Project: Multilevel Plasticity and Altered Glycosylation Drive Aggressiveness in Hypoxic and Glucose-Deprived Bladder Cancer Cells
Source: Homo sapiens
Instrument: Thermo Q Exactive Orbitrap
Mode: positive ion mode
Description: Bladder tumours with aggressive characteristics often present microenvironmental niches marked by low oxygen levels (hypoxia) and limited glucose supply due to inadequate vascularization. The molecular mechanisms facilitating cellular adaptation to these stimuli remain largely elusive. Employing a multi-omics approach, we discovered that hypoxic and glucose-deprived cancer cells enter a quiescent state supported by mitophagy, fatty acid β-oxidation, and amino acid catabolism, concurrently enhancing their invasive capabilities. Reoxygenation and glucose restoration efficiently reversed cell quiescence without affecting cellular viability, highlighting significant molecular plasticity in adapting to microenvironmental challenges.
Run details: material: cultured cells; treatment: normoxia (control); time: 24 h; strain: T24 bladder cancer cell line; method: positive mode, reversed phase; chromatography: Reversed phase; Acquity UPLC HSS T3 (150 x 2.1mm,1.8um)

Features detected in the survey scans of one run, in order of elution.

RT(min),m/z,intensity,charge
6.47,279.1230,7.4e4,-
6.47,77.9993,6.2e4,-
6.47,111.0098,6.0e4,-
6.47,167.0702,5.7e4,-
6.47,91.0548,4.9e4,-
6.49,181.1587,6.3e4,-
6.49,108.0009,6.0e4,-
6.49,125.9815,5.1e4,-
6.51,110.0235,2.0e5,-
6.51,120.5278,1.7e5,-
6.51,148.9768,1.0e5,-
6.51,175.1118,6.4e4,-
6.51,192.0619,5.6e4,-
6.54,152.0360,2.3e5,-
6.54,113.9703,7.5e4,-
6.54,145.9854,7.3e4,-
6.54,103.9559,5.6e4,-
6.54,74.5313,4.8e4,-
6.56,95.0444,2.6e5,-
6.56,163.9906,6.3e4,-
6.58,136.0161,1.9e5,-
6.58,109.0110,7.9e4,-
6.58,149.0171,5.3e4,-
6.60,514.3161,3.1e5,1
6.60,135.9803,1.6e5,-
6.60,136.0049,1.3e5,-
6.60,306.2424,1.1e5,-
6.60,235.0687,1.1e5,-
6.60,138.0628,9.5e4,-
6.60,253.6314,9.4e4,-
6.60,315.1199,7.5e4,-
6.60,221.1900,5.4e4,-
6.62,247.5960,2.9e5,-
6.62,460.2691,1.6e5,-
6.62,293.1147,1.3e5,-
6.62,206.1903,1.2e5,-
6.62,418.3886,1.1e5,-
6.62,170.1539,6.6e4,-
6.62,211.1329,6.4e4,-
6.64,286.3101,2.6e5,-
6.64,263.1603,2.5e5,-
6.64,384.0411,1.8e5,-
6.64,254.0836,1.7e5,-
6.64,368.0695,1.2e5,-
6.64,425.0677,1.2e5,-
6.64,213.1848,7.0e4,-
6.64,97.5343,6.9e4,-
6.64,247.2055,5.7e4,-
6.67,346.3312,1.9e5,-
6.67,263.2215,8.5e4,-
6.67,99.0445,6.4e4,-
6.67,125.9488,5.9e4,-
6.67,131.0857,4.8e4,-
6.69,91.0281,2.7e5,-
6.69,220.1821,1.1e5,-
6.69,102.0069,6.3e4,-
6.69,183.0808,6.3e4,-
6.69,117.0913,6.2e4,-
6.69,109.9897,6.0e4,-
6.71,190.1589,8.1e4,-
6.71,148.1120,6.3e4,-
6.71,258.8968,6.3e4,-
6.71,114.0957,5.8e4,-
6.71,181.1586,5.1e4,-
6.73,494.3237,2.4e5,-
6.73,136.0382,1.1e5,-
6.73,266.6389,1.1e5,-
6.73,102.0378,6.0e4,-
6.73,110.1049,5.9e4,-
6.73,153.0545,5.7e4,-
6.73,498.4595,5.5e4,-
6.73,253.1796,5.3e4,-
6.75,190.9792,1.2e5,-
6.75,228.1957,6.1e4,-
6.75,149.0597,5.0e4,-
6.77,198.1852,1.2e5,-
6.77,328.3207,8.0e4,-
6.77,125.9815,5.8e4,-
6.77,209.0597,5.7e4,-
6.79,356.3520,2.3e5,-
6.79,148.9769,8.7e4,-
6.79,107.0707,5.8e4,-
6.79,205.0172,5.5e4,-
6.79,149.9528,5.5e4,-
6.79,160.9869,4.2e4,-
6.82,174.0917,1.8e5,-
6.82,168.9804,8.7e4,-
6.82,129.1275,7.2e4,-
6.82,134.0602,5.6e4,-
6.82,241.0683,5.2e4,-
6.82,100.5104,5.1e4,-
6.84,124.0759,6.7e4,-
6.84,130.0434,6.5e4,-
6.84,172.1525,5.8e4,-
6.84,185.1147,5.7e4,-
6.86,412.3417,1.9e5,-
6.86,204.0002,1.0e5,-
6.86,164.1070,7.2e4,-
6.86,225.1094,6.1e4,-
6.86,111.0098,5.4e4,-
6.86,247.2056,4.5e4,-
6.86,121.9582,4.5e4,-
6.88,452.2768,1.3e5,-
6.88,215.1252,1.0e5,-
6.88,263.1674,9.5e4,-
6.88,103.0323,6.5e4,-
6.88,248.9003,5.8e4,-
6.88,135.1017,4.9e4,-
6.88,102.0377,4.8e4,-
6.90,149.1173,7.0e4,-
6.90,154.9671,5.1e4,-
6.92,137.9984,2.7e5,-
6.92,257.0992,1.2e5,-
6.92,205.1587,8.0e4,-
6.92,148.9769,7.4e4,-
6.92,102.0620,5.8e4,-
6.92,190.1224,5.6e4,-
6.94,266.6390,2.9e5,2
6.94,104.1074,1.9e5,-
6.94,274.6248,1.5e5,-
6.94,196.0039,8.6e4,-
6.94,118.0472,6.9e4,-
6.94,216.1746,6.4e4,-
6.97,191.1793,1.1e5,-
6.97,244.2269,9.1e4,-
6.97,401.8740,7.0e4,-
6.97,313.9607,6.7e4,-
6.97,398.7616,5.0e4,-
6.99,536.1650,1.6e5,-
6.99,219.1127,8.4e4,-
6.99,114.0592,5.7e4,-
6.99,147.0917,5.0e4,-
7.01,111.5412,8.5e4,-
7.01,180.0444,7.2e4,-
7.01,143.0107,5.9e4,-
7.03,407.7561,7.7e4,-
7.03,181.1586,5.8e4,-
7.03,192.0618,5.7e4,-
7.05,450.3574,2.0e5,-
7.05,138.0278,1.0e5,-
7.05,209.0597,4.9e4,-
7.07,432.2378,1.4e5,-
7.07,166.0645,6.5e4,-
7.07,127.9540,6.3e4,-
7.07,154.1227,5.6e4,-
7.10,96.9724,1.7e5,-
7.10,231.1590,9.4e4,-
7.10,110.0139,7.9e4,-
7.10,385.9022,4.9e4,-
7.12,154.9781,1.1e5,-
7.12,182.9716,5.8e4,-
7.12,392.2876,5.0e4,-
7.14,156.9839,1.1e5,-
7.14,189.1102,5.9e4,-
7.14,103.0323,5.7e4,-
7.14,129.1274,5.2e4,-
7.16,155.0009,1.4e5,-
7.16,113.9704,1.2e5,-
7.16,110.0269,9.6e4,-
7.16,125.9805,7.2e4,-
7.16,182.9994,6.4e4,-
7.16,99.0445,5.8e4,-
7.18,315.1220,2.5e5,-
7.18,104.0307,1.8e5,-
7.18,321.1305,1.7e5,-
7.18,332.1490,1.4e5,-
7.18,537.1656,7.8e4,-
7.18,102.1225,5.5e4,-
7.21,136.0289,2.3e5,-
7.21,208.0393,2.0e5,-
7.21,102.0283,1.3e5,-
7.21,114.0845,1.2e5,-
7.21,125.9783,1.1e5,-
7.21,149.0128,1.1e5,-
7.21,116.0531,8.1e4,-
7.21,167.0015,8.0e4,-
7.21,105.0339,8.0e4,-
7.21,195.0199,7.7e4,-
7.21,221.1899,5.8e4,-
7.21,125.9911,4.9e4,-
7.23,90.0090,9.5e4,-
7.23,123.0486,9.4e4,-
7.25,115.9643,2.5e5,-
7.25,311.9458,2.5e5,-
7.25,136.0162,2.0e5,-
7.25,114.0984,1.3e5,-
7.25,117.9598,1.1e5,-
7.25,149.1325,8.5e4,-
7.25,79.0186,7.7e4,-
7.25,372.7459,6.3e4,-
7.25,704.5760,5.0e4,-
7.27,186.9810,1.1e5,-
7.27,150.0474,8.7e4,-
7.27,90.5313,8.3e4,-
7.27,98.5181,4.9e4,-
7.29,331.2475,2.1e5,-
7.29,113.9706,1.4e5,-
7.29,125.9942,1.4e5,-
7.29,102.0399,1.4e5,-
7.29,114.0979,1.3e5,-
7.29,149.0336,1.1e5,-
7.29,84.0857,9.3e4,-
7.29,159.1168,6.7e4,-
7.29,163.0507,6.6e4,-
7.29,179.1430,6.3e4,-
7.29,112.9739,6.3e4,-
7.29,81.5254,6.2e4,-
7.29,126.0244,5.8e4,-
7.29,229.8928,5.4e4,-
7.29,172.1525,5.3e4,-
7.29,273.9546,4.6e4,-
7.31,161.1324,2.2e5,-
7.31,526.2926,1.4e5,-
7.31,371.2401,1.4e5,-
7.31,102.0298,1.0e5,-
7.31,167.0250,9.6e4,-
7.31,114.0863,8.5e4,-
7.31,275.1406,7.1e4,-
7.31,192.9763,7.0e4,-
7.31,149.0158,6.8e4,-
7.34,201.1637,3.0e5,-
7.34,476.3732,2.3e5,-
7.34,254.2113,1.4e5,-
7.34,270.6233,7.1e4,-
7.34,90.5076,6.9e4,-
7.36,502.2924,1.8e5,-
7.36,354.2846,1.7e5,-
7.36,178.1589,1.2e5,-
7.36,84.0769,9.0e4,-
7.36,115.9577,7.0e4,-
7.38,273.1693,2.4e5,-
7.38,99.0141,1.4e5,-
7.38,520.3396,1.2e5,-
7.38,295.1519,9.7e4,-
7.38,250.1292,9.4e4,-
7.38,126.0054,8.5e4,-
7.38,90.5216,7.5e4,-
7.38,174.1141,7.5e4,-
7.38,166.9998,7.5e4,-
7.38,110.0140,7.1e4,-
7.38,131.0857,6.2e4,-
7.38,102.1223,5.7e4,-
7.38,123.0326,4.6e4,-
7.40,293.1533,2.8e5,-
7.40,308.1288,1.6e5,-
7.40,223.0636,1.5e5,-
7.40,252.1269,1.2e5,-
7.40,125.9944,1.1e5,-
7.40,277.1758,8.9e4,-
7.40,143.0491,6.5e4,-
7.40,114.0875,5.4e4,-
7.42,136.0317,3.0e5,-
7.42,123.0442,9.4e4,-
7.45,466.3290,1.3e5,-
7.45,149.0293,5.4e4,-
7.45,517.4429,4.5e4,-
7.47,253.1796,2.6e5,-
7.47,135.9794,1.5e5,-
7.47,80.0253,4.7e4,-
7.49,277.2372,2.8e5,-
7.49,294.2637,2.0e5,-
7.49,100.5104,5.7e4,-
7.49,142.9620,4.9e4,-
7.51,314.3415,1.0e5,-
7.51,185.1147,5.8e4,-
7.51,135.1017,4.4e4,-
7.53,374.3626,2.8e5,1
7.53,110.5222,2.3e5,-
7.53,158.9860,1.4e5,-
7.53,99.0142,9.9e4,-
7.53,393.7402,8.4e4,-
7.53,452.3731,8.0e4,-
7.53,167.1430,5.8e4,-
7.53,498.4594,5.5e4,-
7.53,149.0171,4.6e4,-
7.56,181.1586,6.4e4,-
7.58,267.6469,1.0e5,-
7.58,288.1600,7.8e4,-
7.58,143.0107,7.1e4,-
7.58,147.0917,5.6e4,-
7.58,114.1242,5.0e4,-
7.58,385.9021,4.7e4,-
7.58,271.1877,4.6e4,-
7.60,538.1620,4.2e4,-
7.62,528.3082,1.3e5,-
7.62,112.0066,5.3e4,-
7.67,408.3233,9.6e4,-
7.67,199.9988,7.8e4,-
7.67,165.0510,5.4e4,-
7.67,269.2108,5.1e4,-
7.67,251.2004,4.9e4,-
7.67,125.9815,4.6e4,-
7.69,296.9711,1.9e5,-
7.69,99.5128,1.3e5,-
7.69,263.2004,1.1e5,-
7.69,273.9547,5.1e4,-
7.69,115.9577,5.0e4,-
7.69,183.1380,3.9e4,-
7.71,141.9833,2.0e5,-
7.71,140.9956,8.4e4,-
7.71,255.1953,8.1e4,-
7.71,272.9341,5.7e4,-
7.73,136.0311,1.5e5,-
7.73,136.0162,1.5e5,-
7.73,238.9430,1.3e5,-
7.73,271.1148,5.6e4,-
7.73,206.1175,5.2e4,-
7.73,413.2662,4.9e4,-
7.73,134.0603,4.9e4,-
7.73,102.0308,4.3e4,-
7.73,129.1275,4.3e4,-
7.75,184.9856,2.5e5,-
7.75,267.1367,1.2e5,-
7.75,130.0434,5.6e4,-
7.78,211.1692,5.6e4,-
7.78,103.0951,5.1e4,-
7.78,186.2217,4.7e4,-
7.78,149.0171,4.3e4,-
7.78,175.0814,4.1e4,-
7.80,185.0233,3.1e5,-
7.82,91.0281,2.1e5,-
7.82,167.1430,4.9e4,-
7.82,128.1435,4.7e4,-
7.82,448.3934,4.7e4,-
7.82,168.1382,4.1e4,-
7.84,295.6479,1.8e5,-
7.84,296.1460,1.5e5,-
7.84,580.2914,1.4e5,-
7.84,309.6229,1.0e5,-
7.84,280.1712,1.0e5,-
7.84,518.3216,9.3e4,-
7.84,111.5222,6.8e4,-
7.84,136.0051,5.9e4,-
7.84,90.5075,5.6e4,-
7.84,247.2266,5.3e4,-
7.86,112.0183,2.6e5,-
7.86,118.0472,4.8e4,-
7.89,480.3081,2.0e5,-
7.89,428.3732,1.3e5,-
7.89,98.9846,9.7e4,-
7.89,211.1092,6.7e4,-
7.89,372.2722,5.3e4,-
7.89,148.1120,5.0e4,-
7.91,214.2164,8.7e4,-
7.93,309.2057,1.0e5,-
7.93,135.1017,4.8e4,-
7.95,280.6546,3.0e5,-
7.95,113.9704,5.5e4,-
7.95,121.9664,3.8e4,-
7.98,100.5104,6.2e4,-
7.98,217.1045,4.9e4,-
7.98,546.5031,3.9e4,-
8.00,399.2640,7.6e4,-
8.00,402.4091,4.7e4,-
8.00,161.1073,4.2e4,-
8.02,399.7695,2.5e5,-
8.02,371.2642,1.3e5,-
8.02,454.3887,9.9e4,-
8.02,134.0634,9.8e4,-
8.02,321.2420,5.5e4,-
8.02,149.1173,4.8e4,-
8.02,183.1379,3.9e4,-
8.04,385.7537,1.8e5,-
8.04,412.7772,1.3e5,-
8.04,101.0795,4.9e4,-
8.04,271.1879,4.1e4,-
8.04,193.1429,4.1e4,-
8.06,434.3391,2.1e5,1
8.06,114.0956,4.2e4,-
8.09,287.1981,1.9e5,-
8.09,247.2055,1.1e5,-
8.09,159.1168,6.8e4,-
8.09,136.0038,6.4e4,-
8.09,200.0833,5.6e4,-
8.09,407.2574,5.4e4,-
8.09,299.2215,5.1e4,-
8.09,474.4089,4.6e4,-
8.09,235.2055,4.2e4,-
8.09,149.0171,3.6e4,-
8.11,259.6312,2.1e5,-
8.11,518.2550,8.7e4,-
8.11,136.0382,8.5e4,-
8.11,271.2266,7.9e4,-
8.11,172.1525,5.9e4,-
8.11,253.2161,5.8e4,-
8.11,281.1651,5.4e4,-
8.11,186.1853,4.7e4,-
8.11,114.1243,4.5e4,-
8.11,90.5076,4.4e4,-
8.11,100.0248,4.3e4,-
8.11,114.0875,3.9e4,-
8.11,102.0618,3.8e4,-
8.13,249.1848,2.3e5,-
8.13,238.6259,1.3e5,-
8.13,91.0548,3.9e4,-
8.15,259.1393,2.2e5,-
8.15,235.1692,1.4e5,-
8.15,134.0630,8.9e4,-
8.15,538.1620,4.2e4,-
8.18,136.0165,1.3e5,-
